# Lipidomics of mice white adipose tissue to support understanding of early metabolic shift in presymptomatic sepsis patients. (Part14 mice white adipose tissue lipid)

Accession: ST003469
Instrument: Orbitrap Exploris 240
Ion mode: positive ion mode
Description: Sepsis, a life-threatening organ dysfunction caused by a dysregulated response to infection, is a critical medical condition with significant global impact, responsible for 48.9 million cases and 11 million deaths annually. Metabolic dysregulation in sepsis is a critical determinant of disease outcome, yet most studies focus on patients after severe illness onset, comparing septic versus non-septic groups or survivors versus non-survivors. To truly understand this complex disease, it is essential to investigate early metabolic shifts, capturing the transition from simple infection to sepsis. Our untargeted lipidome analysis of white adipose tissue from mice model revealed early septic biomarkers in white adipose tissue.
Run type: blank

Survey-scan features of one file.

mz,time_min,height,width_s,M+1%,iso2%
658.202,3.24,1.8e6,3,52,38
686.236,3.24,7.4e5,4,-,-
672.217,3.24,7.1e5,3,65,45
687.237,3.24,5.9e5,3,-,-
523.096,3.24,4.7e5,3,-,-
651.101,3.24,4.3e5,3,-,-
595.136,3.24,4.3e5,3,-,-
413.266,3.24,4.0e5,4,30,-
596.137,3.24,3.3e5,3,-,-
436.342,3.24,2.9e5,3,-,-
512.416,3.24,2.8e5,35,-,-
281.053,3.24,2.8e5,5,-,-
424.363,3.24,2.5e5,27,-,-
643.150,3.24,2.0e5,7,65,-
361.366,3.24,1.7e5,26,-,-
566.463,3.24,1.6e5,4,-,-
564.359,3.24,1.6e5,11,-,-
908.552,3.24,1.6e5,13,-,-
228.105,3.24,1.6e5,31,-,-
473.376,3.24,1.6e5,5,-,-
207.034,3.24,1.4e5,3,-,-
514.395,3.24,1.4e5,29,-,-
537.149,3.26,1.0e6,5,51,-
391.285,3.26,6.6e5,4,26,-
464.374,3.26,4.3e5,4,-,-
976.532,3.26,4.0e5,3,64,58
482.405,3.26,3.8e5,34,-,-
526.432,3.26,3.0e5,41,-,-
572.436,3.26,2.3e5,22,-,-
616.462,3.26,2.3e5,9,-,-
527.402,3.26,1.8e5,4,-,-
332.331,3.26,1.6e5,6,-,-
839.626,3.26,1.5e5,6,-,-
559.131,3.27,1.4e6,4,-,-
575.105,3.27,1.4e6,4,43,38
596.223,3.27,1.1e6,5,45,33
560.132,3.27,8.4e5,4,-,-
415.037,3.27,8.1e5,4,37,22
561.129,3.27,5.2e5,3,-,-
536.165,3.27,2.2e5,4,-,-
621.102,3.27,2.0e5,3,-,-
429.241,3.27,1.8e5,3,-,-
212.143,3.27,1.7e5,15,-,-
580.193,3.27,1.6e5,2,-,-
778.211,3.28,1.7e6,3,68,58
524.130,3.28,1.3e6,4,52,35
507.103,3.28,1.1e6,3,39,26
505.086,3.28,2.1e5,7,49,-
552.160,3.28,1.4e5,3,-,-
512.448,3.28,1.3e5,4,-,-
568.192,3.29,1.6e6,4,47,31
670.242,3.29,1.2e6,7,63,46
649.124,3.29,6.9e5,4,-,-
431.068,3.29,6.3e5,5,34,30
650.124,3.29,5.5e5,3,62,37
684.258,3.29,5.2e5,7,56,35
642.210,3.29,3.2e5,5,61,43
282.905,3.29,2.6e5,30,-,-
527.904,3.29,1.5e5,5,-,-
382.316,3.29,1.4e5,4,-,-
633.149,3.30,7.2e5,4,61,36
632.193,3.30,6.7e5,6,25,-
764.159,3.30,3.4e5,4,76,63
690.161,3.30,2.7e5,7,56,-
241.074,3.30,1.6e5,4,-,-
723.542,3.30,1.4e5,6,-,-
654.125,3.30,1.3e5,3,-,-
688.161,3.31,6.9e5,6,-,-
792.191,3.31,1.5e5,3,-,-
716.193,3.31,1.4e5,5,-,-
868.189,3.32,2.5e5,5,72,67
896.221,3.33,2.0e5,5,75,57
594.159,3.34,9.7e5,4,-,-
595.157,3.34,6.6e5,4,39,18
840.159,3.34,5.4e5,5,77,84
690.139,3.35,5.0e5,3,63,53
778.211,3.40,1.1e6,5,71,58
524.130,3.40,1.8e5,3,-,-
360.363,3.41,5.5e5,43,-,-
679.562,3.41,1.5e5,5,-,-
533.280,3.41,1.4e5,31,-,-
340.284,3.42,2.2e5,4,-,-
461.151,3.43,8.0e5,3,36,28
298.082,3.43,7.4e5,3,-,-
499.107,3.43,6.2e5,3,42,26
506.209,3.43,5.3e5,5,46,44
281.051,3.43,5.0e5,5,18,-
221.084,3.43,4.3e5,3,-,-
482.173,3.43,3.9e5,3,-,-
239.095,3.43,3.6e5,3,-,-
301.058,3.43,2.7e5,5,-,-
483.133,3.43,2.4e5,3,-,-
596.158,3.43,2.3e5,2,-,-
375.095,3.43,2.3e5,4,-,-
299.062,3.44,1.5e6,5,-,-
670.242,3.44,1.4e6,5,59,-
611.168,3.44,1.3e6,3,-,-
684.257,3.44,9.7e5,3,60,-
649.124,3.44,9.3e5,3,55,-
612.167,3.44,9.0e5,4,-,-
633.147,3.44,8.3e5,2,54,-
300.061,3.44,3.9e5,5,-,-
299.079,3.44,3.8e5,5,-,-
894.221,3.44,2.1e5,5,-,-
720.875,3.44,2.1e5,16,-,-
344.228,3.44,1.7e5,31,-,-
701.860,3.44,1.5e5,5,-,-
429.089,3.45,1.1e6,3,39,22
613.169,3.45,6.7e5,4,29,-
503.107,3.45,6.4e5,4,48,24
447.099,3.45,5.1e5,3,36,24
579.105,3.45,4.3e5,4,38,-
875.295,3.45,3.0e5,5,67,42
415.037,3.45,2.6e5,5,-,-
759.567,3.45,1.8e5,6,-,-
739.887,3.45,1.6e5,5,-,-
896.218,3.45,1.6e5,5,83,-
642.210,3.45,1.6e5,4,52,-
681.845,3.45,1.5e5,7,-,-
749.546,3.45,1.3e5,6,-,-
655.196,3.45,1.3e5,3,-,-
651.101,3.46,1.9e6,4,62,55
686.234,3.46,9.8e5,3,-,-
687.235,3.46,7.3e5,3,61,27
523.096,3.46,6.9e5,4,43,31
644.189,3.46,4.4e5,3,67,-
566.176,3.46,3.9e5,3,48,-
563.074,3.46,3.9e5,4,57,33
640.231,3.46,3.1e5,3,51,-
697.100,3.46,2.3e5,3,58,-
475.003,3.46,1.8e5,4,-,-
869.147,3.46,1.4e5,5,-,-
338.342,3.46,1.3e5,8,-,-
701.527,3.47,1.9e5,7,-,-
884.193,3.47,1.6e5,5,69,99
584.473,3.47,1.5e5,35,-,-
904.249,3.47,1.4e5,4,-,-
689.162,3.49,1.8e5,6,-,-
895.222,3.49,1.7e5,5,-,-
671.135,3.50,1.8e5,3,64,-
653.125,3.51,1.4e5,3,-,-
690.140,3.53,1.0e6,4,62,47
546.407,3.55,1.4e6,3,40,-
473.318,3.55,6.9e5,4,-,-
682.180,3.55,2.3e5,5,-,-
288.922,3.55,2.1e5,30,-,-
593.443,3.55,1.3e5,3,-,-
368.425,3.56,1.3e6,5,35,-
746.260,3.56,1.8e5,6,-,-
307.950,3.56,1.5e5,6,-,-
810.604,3.56,1.4e5,8,-,-
659.482,3.56,1.4e5,6,-,-
341.109,3.56,1.3e5,5,-,-
297.082,3.57,1.8e6,5,24,14
559.074,3.57,1.8e6,3,46,33
503.107,3.57,1.7e6,3,46,22
300.061,3.57,9.7e5,4,-,-
225.043,3.57,8.2e5,3,-,-
301.058,3.57,5.5e5,5,-,-
224.063,3.57,5.3e5,3,-,-
543.100,3.57,4.9e5,4,-,-
227.022,3.57,3.8e5,3,-,-
248.059,3.57,3.3e5,3,-,-
505.086,3.57,3.3e5,4,-,-
564.160,3.57,3.1e5,5,58,-
540.088,3.57,2.6e5,3,-,-
637.469,3.57,2.5e5,5,-,-
570.458,3.57,2.4e5,41,-,-
720.540,3.57,2.3e5,7,-,-
840.162,3.57,2.2e5,4,-,-
283.030,3.57,2.2e5,5,-,-
701.193,3.57,2.1e5,5,-,-
545.098,3.57,2.1e5,3,-,-
489.056,3.57,1.8e5,3,-,-
839.626,3.57,1.8e5,5,-,-
753.063,3.57,1.8e5,6,-,-
759.231,3.57,1.6e5,11,-,-
258.098,3.57,1.6e5,30,-,-
956.209,3.57,1.5e5,6,-,-
849.522,3.57,1.5e5,5,-,-
574.433,3.57,1.3e5,7,-,-
300.202,3.57,1.3e5,6,-,-
672.411,3.57,1.3e5,11,-,-
630.195,3.58,1.2e6,11,42,17
281.052,3.58,9.9e5,5,19,23
203.086,3.58,5.9e5,4,-,-
552.160,3.58,4.4e5,4,-,-
562.073,3.58,3.5e5,3,54,-
544.101,3.58,2.9e5,3,-,-
227.449,3.58,2.3e5,3,-,-
239.149,3.58,2.0e5,39,-,-
614.484,3.58,1.9e5,41,54,-
225.061,3.58,1.9e5,4,-,-
595.158,3.58,1.6e5,5,-,-
220.935,3.58,1.5e5,25,-,-
688.198,3.60,2.8e5,3,54,-
852.231,3.60,2.3e5,6,-,-
838.179,3.60,2.1e5,6,-,-
853.233,3.60,2.0e5,5,-,-
540.447,3.60,2.0e5,13,-,-
